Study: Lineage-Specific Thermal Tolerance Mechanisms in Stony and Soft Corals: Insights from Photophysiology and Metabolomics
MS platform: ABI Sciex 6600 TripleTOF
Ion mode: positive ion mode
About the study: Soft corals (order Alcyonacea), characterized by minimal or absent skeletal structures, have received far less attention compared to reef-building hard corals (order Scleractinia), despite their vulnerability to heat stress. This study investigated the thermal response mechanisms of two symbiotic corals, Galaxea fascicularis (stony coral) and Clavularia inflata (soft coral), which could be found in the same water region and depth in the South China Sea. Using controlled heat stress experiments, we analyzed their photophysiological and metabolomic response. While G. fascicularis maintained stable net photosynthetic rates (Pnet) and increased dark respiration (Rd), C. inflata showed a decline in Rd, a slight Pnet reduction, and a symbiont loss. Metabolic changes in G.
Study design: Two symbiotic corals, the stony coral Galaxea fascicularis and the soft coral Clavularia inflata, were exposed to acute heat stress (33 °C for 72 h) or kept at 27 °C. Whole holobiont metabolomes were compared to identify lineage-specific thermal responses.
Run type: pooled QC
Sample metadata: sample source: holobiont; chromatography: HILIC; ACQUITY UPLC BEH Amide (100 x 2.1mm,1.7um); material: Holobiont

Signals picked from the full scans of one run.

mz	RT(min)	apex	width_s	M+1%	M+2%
630.228	2.22	2.3e6	3	-	-
390.358	2.22	2.1e6	7	-	-
489.346	2.22	1.7e6	4	-	-
740.585	2.22	1.5e6	9	-	-
186.103	2.22	1.5e6	20	-	-
423.176	2.22	1.4e6	9	-	-
784.611	2.23	1.4e7	5	50	-
304.300	2.23	5.8e6	3	-	-
742.600	2.23	2.6e6	15	51	-
216.087	2.23	2.2e6	32	-	-
815.319	2.23	1.2e6	13	-	-
165.088	2.23	1.1e6	11	-	-
532.302	2.24	9.6e6	3	-	-
955.543	2.24	6.8e6	5	58	37
780.581	2.24	2.7e6	3	-	-
461.177	2.24	2.5e6	30	-	-
736.644	2.24	1.8e6	12	-	-
771.600	2.24	1.2e6	7	-	-
758.592	2.25	9.2e6	4	55	-
756.577	2.25	6.2e6	4	47	-
760.607	2.25	4.7e6	5	59	-
584.562	2.25	3.1e6	3	-	-
150.077	2.25	2.4e6	33	-	-
297.185	2.25	1.9e6	15	-	-
494.177	2.25	1.6e6	18	-	-
751.571	2.25	1.4e6	7	-	-
735.632	2.25	1.2e6	11	-	-
226.108	2.26	4.6e6	13	-	-
333.129	2.26	2.6e6	6	-	-
550.410	2.26	1.9e6	3	-	-
954.682	2.26	1.7e6	3	-	-
787.591	2.26	1.5e6	4	-	-
140.082	2.26	1.4e6	7	-	-
380.279	2.26	1.2e6	13	-	-
732.577	2.27	1.3e7	5	38	-
759.559	2.27	7.3e6	3	-	-
88.956	2.27	6.0e6	9	-	-
546.380	2.27	4.0e6	4	-	-
74.287	2.27	3.1e6	5	-	-
724.551	2.27	1.7e6	9	-	-
313.274	2.27	1.5e6	14	-	-
685.609	2.27	1.3e6	5	-	-
75.621	2.27	1.2e6	11	-	-
522.379	2.28	1.2e7	4	33	-
665.555	2.28	9.5e6	11	-	-
726.567	2.28	8.7e6	9	58	-
734.591	2.28	5.2e6	5	46	-
548.395	2.28	4.9e6	5	32	-
764.640	2.28	3.1e6	4	56	-
194.081	2.28	3.1e6	12	-	-
361.161	2.28	1.7e6	3	-	-
757.545	2.28	1.7e6	3	-	-
710.536	2.28	1.4e6	7	-	-
126.103	2.28	1.3e6	5	-	-
764.602	2.28	1.2e6	5	-	-
712.637	2.28	1.1e6	6	-	-
96.955	2.29	4.4e6	4	-	-
524.395	2.29	3.5e6	5	-	-
72.730	2.29	3.4e6	4	-	-
97.067	2.29	2.7e6	3	-	-
900.550	2.29	2.0e6	3	-	-
182.190	2.29	1.7e6	5	-	-
520.363	2.30	5.2e6	4	31	-
706.561	2.30	5.2e6	5	63	-
712.551	2.30	4.5e6	9	49	-
231.106	2.30	4.0e6	21	-	-
704.546	2.30	2.9e6	3	-	-
441.369	2.30	1.5e6	5	-	-
688.491	2.30	1.4e6	9	-	-
429.217	2.30	1.2e6	3	-	-
75.956	2.30	1.1e6	9	-	-
708.576	2.32	7.0e6	4	50	-
75.845	2.32	2.5e6	10	-	-
389.192	2.32	1.9e6	13	-	-
712.604	2.32	1.6e6	3	-	-
74.399	2.32	1.4e6	9	-	-
724.607	2.32	1.3e6	4	-	-
446.327	2.32	1.2e6	12	-	-
910.713	2.33	1.1e7	5	68	22
97.068	2.33	8.2e6	3	-	-
88.625	2.33	5.3e6	61	-	-
888.596	2.33	3.1e6	4	88	-
259.129	2.33	2.9e6	9	-	-
894.586	2.33	2.0e6	3	-	-
70.948	2.33	1.5e6	3	-	-
696.519	2.33	1.4e6	6	-	-
498.380	2.34	9.0e6	5	37	-
682.562	2.34	7.2e6	4	-	-
684.573	2.34	5.3e6	4	-	-
830.570	2.34	2.7e6	4	36	-
684.519	2.34	1.8e6	11	62	-
303.309	2.34	1.5e6	8	-	-
330.336	2.34	1.1e6	6	-	-
698.535	2.35	1.1e7	7	39	-
474.379	2.35	7.5e6	5	30	-
824.652	2.35	4.9e6	7	67	-
72.730	2.35	4.8e6	8	-	-
850.669	2.35	1.9e6	3	-	-
71.284	2.35	1.5e6	10	-	-
391.278	2.35	1.3e6	10	-	-
846.585	2.36	1.4e7	3	58	-
88.512	2.36	6.4e6	5	-	-
86.956	2.36	6.3e6	3	-	-
494.348	2.36	5.1e6	4	38	-
834.578	2.36	3.9e6	5	50	-
417.787	2.36	2.8e6	9	-	-
838.621	2.36	2.4e6	7	55	-
807.610	2.36	2.2e6	6	-	-
88.290	2.36	1.8e6	5	-	-
86.097	2.36	1.8e6	20	-	-
619.457	2.36	1.7e6	3	-	-
778.652	2.36	1.5e6	14	-	-
790.657	2.36	1.3e6	6	-	-
656.545	2.37	7.7e6	3	40	-
85.399	2.37	6.3e6	3	-	-
804.583	2.37	5.7e6	5	55	-
472.363	2.37	4.6e6	5	-	-
88.737	2.37	4.3e6	4	-	-
904.593	2.37	3.2e6	9	78	-
392.292	2.37	1.8e6	6	-	-
72.081	2.37	1.3e6	23	-	-
687.539	2.37	1.1e6	9	-	-
482.395	2.38	1.4e7	4	32	-
808.622	2.38	1.2e7	5	48	-
824.602	2.38	1.1e7	4	62	-
790.573	2.38	8.4e6	5	58	-
780.589	2.38	7.7e6	6	-	-
781.593	2.38	7.3e6	5	-	-
806.566	2.38	6.9e6	3	36	-
89.179	2.38	5.7e6	2	-	-
814.622	2.38	5.0e6	5	70	-
808.581	2.38	4.7e6	7	46	-
792.588	2.38	4.5e6	6	55	-
798.591	2.38	4.0e6	4	-	-
87.068	2.38	4.0e6	5	-	-
611.540	2.38	3.2e6	6	-	-
114.091	2.38	2.0e6	111	-	-
626.570	2.38	1.6e6	4	-	-
186.103	2.38	1.5e6	9	-	-
455.384	2.39	8.2e6	4	36	-
160.112	2.39	7.2e6	3	-	-
85.511	2.39	4.4e6	4	-	-
625.345	2.39	3.9e6	5	-	-
464.384	2.39	1.8e6	3	-	-
739.549	2.39	1.7e6	4	-	-
437.374	2.39	1.4e6	5	-	-
144.982	2.39	1.3e6	15	-	-
816.596	2.40	1.0e7	5	57	-
302.305	2.40	7.2e6	9	-	-
782.568	2.40	5.9e6	7	54	-
576.389	2.40	5.8e6	3	-	-
843.600	2.40	3.4e6	3	-	-
790.619	2.40	2.7e6	5	-	-
284.295	2.40	2.6e6	14	-	-
738.543	2.40	2.3e6	5	-	-
375.260	2.40	1.9e6	3	-	-
629.544	2.40	1.8e6	8	-	-
200.153	2.40	1.6e6	3	-	-
155.082	2.40	1.5e6	7	-	-
347.145	2.40	1.3e6	3	-	-
786.593	2.41	9.3e6	5	49	-
88.954	2.41	7.7e6	3	-	-
636.498	2.41	5.7e6	4	33	-
390.275	2.41	4.3e6	18	-	-
468.380	2.41	4.2e6	3	-	-
754.569	2.41	3.8e6	6	44	-
614.527	2.41	3.7e6	8	-	-
88.112	2.41	3.6e6	11	-	-
740.557	2.41	2.3e6	3	-	-
780.552	2.41	2.1e6	5	-	-
361.274	2.41	2.0e6	7	-	-
151.098	2.41	1.6e6	5	-	-
126.066	2.41	1.5e6	17	-	-
624.439	2.41	1.5e6	3	-	-
826.594	2.43	1.1e7	4	51	-
286.310	2.43	1.0e7	3	-	-
446.348	2.43	8.7e6	5	28	-
788.608	2.43	5.0e6	5	41	-
742.570	2.43	2.5e6	4	-	-
746.559	2.43	2.1e6	5	-	-
613.555	2.43	1.8e6	6	-	-
119.060	2.43	1.7e6	8	-	-
464.337	2.43	1.2e6	4	-	-
122.081	2.43	1.1e6	7	-	-
844.604	2.44	1.0e7	7	50	-
351.301	2.44	7.7e6	3	-	-
744.583	2.44	4.2e6	5	-	-
389.192	2.44	2.5e6	19	-	-
165.114	2.44	1.4e6	7	-	-
125.107	2.44	1.1e6	5	-	-
758.569	2.45	1.6e7	4	43	-
427.353	2.45	1.6e7	3	29	-
832.593	2.45	1.3e7	5	60	35
598.505	2.45	8.4e6	5	-	-
756.552	2.45	5.1e6	4	48	-
748.571	2.45	4.6e6	4	50	-
436.354	2.45	3.1e6	3	-	-
409.342	2.45	2.5e6	3	-	-
658.246	2.45	1.7e6	16	-	-
830.585	2.45	1.6e6	4	-	-
